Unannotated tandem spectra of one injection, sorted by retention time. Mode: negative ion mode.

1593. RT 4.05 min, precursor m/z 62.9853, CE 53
51.723, 16 / 62.985, 999

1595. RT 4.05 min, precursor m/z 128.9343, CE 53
57.129, 419 / 78.378, 497 / 81.040, 456 / 85.030, 999 / 92.982, 470 / 95.557, 500 / 100.573, 510 / 117.691, 497

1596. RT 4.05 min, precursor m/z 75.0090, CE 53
50.261, 350 / 55.449, 314 / 57.432, 294 / 65.935, 385 / 75.009, 999

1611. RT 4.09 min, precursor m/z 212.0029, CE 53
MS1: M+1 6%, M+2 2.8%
55.905, 31 / 56.951, 35 / 64.953, 33 / 65.035, 38 / 79.958, 559 / 80.966, 81 / 91.068, 34 / 91.975, 82 / 104.052, 117 / 123.047, 37 / 123.084, 36 / 131.039, 512 / 132.047, 999 / 148.179, 36 / 212.003, 446

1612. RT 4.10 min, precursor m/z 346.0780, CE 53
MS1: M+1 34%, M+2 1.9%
56.599, 114 / 61.988, 999 / 67.871, 122 / 91.442, 112 / 107.865, 134 / 221.216, 122

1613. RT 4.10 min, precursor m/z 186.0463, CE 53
53.036, 116 / 54.960, 109 / 65.964, 113 / 80.035, 119 / 91.976, 153 / 98.993, 147 / 114.026, 969 / 135.017, 131 / 186.046, 999

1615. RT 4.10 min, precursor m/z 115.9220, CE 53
54.764, 421 / 84.161, 458 / 99.927, 999

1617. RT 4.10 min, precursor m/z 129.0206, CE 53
61.032, 442 / 64.007, 420 / 73.892, 482 / 85.030, 999 / 88.881, 485 / 101.025, 757 / 102.061, 526 / 129.021, 689

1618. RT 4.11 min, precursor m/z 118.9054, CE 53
55.019, 137 / 72.993, 999 / 73.030, 217 / 75.009, 754

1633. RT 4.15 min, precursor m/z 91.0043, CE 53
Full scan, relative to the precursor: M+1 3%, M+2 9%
55.159, 899 / 55.239, 851 / 56.188, 887 / 56.565, 839 / 76.034, 999

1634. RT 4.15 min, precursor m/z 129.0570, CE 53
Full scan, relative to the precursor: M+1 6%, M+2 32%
51.015, 302 / 54.260, 312 / 56.729, 294 / 57.750, 291 / 85.030, 999 / 112.767, 421

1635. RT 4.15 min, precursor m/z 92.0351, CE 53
51.087, 267 / 52.976, 311 / 56.759, 288 / 70.280, 304 / 92.035, 999

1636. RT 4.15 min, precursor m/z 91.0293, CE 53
51.502, 213 / 57.460, 251 / 57.863, 225 / 61.879, 249 / 64.767, 292 / 67.345, 255 / 91.029, 999

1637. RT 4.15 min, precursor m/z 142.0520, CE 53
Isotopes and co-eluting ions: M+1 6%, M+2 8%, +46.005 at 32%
58.030, 216 / 62.638, 181 / 73.072, 179 / 73.703, 204 / 100.042, 999 / 103.585, 193 / 105.676, 172 / 115.739, 205

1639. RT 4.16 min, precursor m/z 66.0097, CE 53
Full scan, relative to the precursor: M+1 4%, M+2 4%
55.148, 41 / 66.010, 999

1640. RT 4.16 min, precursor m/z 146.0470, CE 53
53.902, 726 / 74.025, 999 / 87.086, 767 / 141.850, 857

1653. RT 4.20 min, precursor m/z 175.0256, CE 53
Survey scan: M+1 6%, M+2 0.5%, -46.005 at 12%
69.035, 160 / 85.030, 81 / 87.009, 999 / 91.976, 90

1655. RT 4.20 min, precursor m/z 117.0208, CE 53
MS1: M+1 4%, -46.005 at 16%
73.030, 999 / 78.071, 194 / 99.927, 442

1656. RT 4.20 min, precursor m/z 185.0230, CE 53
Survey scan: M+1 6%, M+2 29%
53.199, 548 / 54.403, 529 / 62.792, 634 / 72.231, 677 / 78.993, 686 / 91.976, 999 / 157.027, 909 / 159.741, 718 / 159.792, 732

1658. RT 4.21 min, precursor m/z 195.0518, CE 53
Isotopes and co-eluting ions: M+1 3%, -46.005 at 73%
53.120, 507 / 91.975, 999 / 164.447, 671 / 166.055, 705 / 177.028, 641

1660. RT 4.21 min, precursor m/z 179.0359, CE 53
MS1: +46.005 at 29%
57.976, 212 / 82.960, 121 / 91.974, 403 / 101.106, 148 / 134.038, 174 / 135.046, 999 / 179.037, 167

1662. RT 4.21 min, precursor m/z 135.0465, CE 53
99.927, 314 / 135.046, 999

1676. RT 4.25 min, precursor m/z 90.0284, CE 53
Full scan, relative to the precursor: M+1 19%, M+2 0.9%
68.413, 47 / 84.793, 44 / 90.028, 999

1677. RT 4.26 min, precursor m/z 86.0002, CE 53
56.881, 204 / 80.644, 218 / 86.000, 999

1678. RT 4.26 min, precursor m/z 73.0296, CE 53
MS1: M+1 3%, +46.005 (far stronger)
55.019, 302 / 59.038, 219 / 64.500, 242 / 66.105, 224 / 68.676, 253 / 71.256, 233 / 73.030, 999

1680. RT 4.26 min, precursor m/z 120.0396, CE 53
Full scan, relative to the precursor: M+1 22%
58.905, 399 / 61.988, 999 / 106.958, 463 / 120.040, 691

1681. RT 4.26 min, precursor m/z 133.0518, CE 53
51.715, 778 / 52.125, 806 / 63.850, 773 / 103.117, 974 / 133.052, 999

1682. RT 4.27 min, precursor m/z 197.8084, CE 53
91.871, 434 / 147.121, 569 / 162.841, 999 / 197.810, 629

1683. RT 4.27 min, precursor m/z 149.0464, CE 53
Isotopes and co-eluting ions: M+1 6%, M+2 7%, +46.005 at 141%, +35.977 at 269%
54.184, 863 / 68.560, 885 / 81.540, 898 / 94.462, 825 / 100.408, 999 / 120.970, 951 / 137.243, 821

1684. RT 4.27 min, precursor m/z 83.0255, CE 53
51.782, 319 / 55.845, 364 / 60.456, 394 / 67.244, 439 / 69.998, 350 / 70.737, 473 / 83.025, 999

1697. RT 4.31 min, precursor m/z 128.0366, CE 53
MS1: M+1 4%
50.830, 229 / 50.856, 211 / 91.976, 260 / 97.623, 263 / 108.255, 281 / 115.421, 246 / 128.036, 999

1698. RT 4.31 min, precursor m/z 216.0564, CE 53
96.035, 254 / 114.026, 999 / 155.037, 251 / 202.166, 322 / 216.057, 374

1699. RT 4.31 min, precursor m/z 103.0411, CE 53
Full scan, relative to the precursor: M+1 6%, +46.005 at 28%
50.769, 312 / 53.156, 326 / 73.849, 331 / 73.930, 381 / 74.162, 355 / 74.613, 377 / 84.983, 361 / 87.846, 413 / 91.976, 999 / 95.622, 352

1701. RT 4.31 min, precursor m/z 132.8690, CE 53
63.797, 265 / 68.122, 262 / 69.251, 288 / 76.398, 374 / 92.661, 320 / 132.869, 999

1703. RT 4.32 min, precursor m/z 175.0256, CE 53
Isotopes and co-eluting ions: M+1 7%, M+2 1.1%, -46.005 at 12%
51.004, 733 / 52.075, 794 / 55.981, 841 / 64.090, 869 / 95.023, 999

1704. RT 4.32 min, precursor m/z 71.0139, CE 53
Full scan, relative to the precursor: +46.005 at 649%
57.501, 377 / 71.014, 999

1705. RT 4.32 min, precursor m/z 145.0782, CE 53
50.410, 652 / 56.581, 644 / 57.521, 679 / 73.500, 751 / 80.164, 728 / 82.269, 721 / 82.379, 760 / 91.977, 999 / 92.269, 941 / 108.898, 827 / 145.078, 932

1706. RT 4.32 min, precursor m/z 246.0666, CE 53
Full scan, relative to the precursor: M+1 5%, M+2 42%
51.703, 314 / 55.265, 371 / 70.497, 366 / 83.493, 377 / 91.975, 459 / 102.562, 357 / 114.026, 999

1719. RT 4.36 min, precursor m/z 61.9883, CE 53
61.988, 999

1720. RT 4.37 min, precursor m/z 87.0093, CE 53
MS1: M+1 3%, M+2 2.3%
52.321, 202 / 64.913, 192 / 67.524, 202 / 73.747, 197 / 87.009, 999

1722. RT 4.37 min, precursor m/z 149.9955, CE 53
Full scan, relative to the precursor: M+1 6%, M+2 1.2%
50.719, 256 / 53.228, 262 / 62.210, 250 / 79.446, 312 / 87.289, 259 / 91.447, 357 / 91.974, 999 / 101.348, 275 / 149.995, 411

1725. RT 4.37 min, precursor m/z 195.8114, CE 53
58.017, 254 / 58.983, 296 / 141.924, 316 / 150.045, 279 / 160.843, 999 / 177.113, 292

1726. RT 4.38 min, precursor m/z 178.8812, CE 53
57.976, 829 / 78.981, 149 / 101.097, 155 / 114.997, 195 / 118.022, 160 / 135.046, 999 / 178.882, 196

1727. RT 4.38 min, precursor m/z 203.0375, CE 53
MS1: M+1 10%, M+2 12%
51.058, 239 / 56.994, 260 / 115.022, 999 / 146.181, 324 / 203.038, 808

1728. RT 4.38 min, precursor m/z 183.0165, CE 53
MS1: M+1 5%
56.280, 794 / 73.646, 877 / 99.589, 936 / 105.802, 812 / 151.075, 999

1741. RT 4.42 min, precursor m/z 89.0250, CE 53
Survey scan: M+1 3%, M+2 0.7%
71.014, 30 / 87.010, 21 / 89.025, 999

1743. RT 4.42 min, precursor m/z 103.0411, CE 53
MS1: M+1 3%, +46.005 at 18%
51.594, 258 / 57.034, 538 / 59.014, 555 / 103.041, 999

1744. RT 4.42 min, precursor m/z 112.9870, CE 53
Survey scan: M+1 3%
53.937, 158 / 54.930, 166 / 68.996, 999 / 81.023, 169

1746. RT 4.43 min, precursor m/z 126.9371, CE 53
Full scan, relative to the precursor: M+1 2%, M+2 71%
82.946, 506 / 91.975, 999 / 110.138, 369

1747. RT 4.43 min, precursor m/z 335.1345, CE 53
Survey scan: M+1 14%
53.984, 399 / 59.014, 768 / 69.098, 503 / 73.875, 576 / 118.012, 482 / 159.104, 999 / 335.135, 725

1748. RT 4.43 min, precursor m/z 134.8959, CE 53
99.927, 570 / 134.896, 999

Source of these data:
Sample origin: Rattus norvegicus
Mass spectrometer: Thermo Q Exactive Orbitrap
Preparation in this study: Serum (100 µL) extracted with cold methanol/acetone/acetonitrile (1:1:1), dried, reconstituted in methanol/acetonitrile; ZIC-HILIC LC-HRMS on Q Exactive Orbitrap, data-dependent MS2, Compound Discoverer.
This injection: dose: 15 mg/kg/day; health: control (group housed); treatment: fluoxetine; time: 3 weeks treatment; material: serum
Study: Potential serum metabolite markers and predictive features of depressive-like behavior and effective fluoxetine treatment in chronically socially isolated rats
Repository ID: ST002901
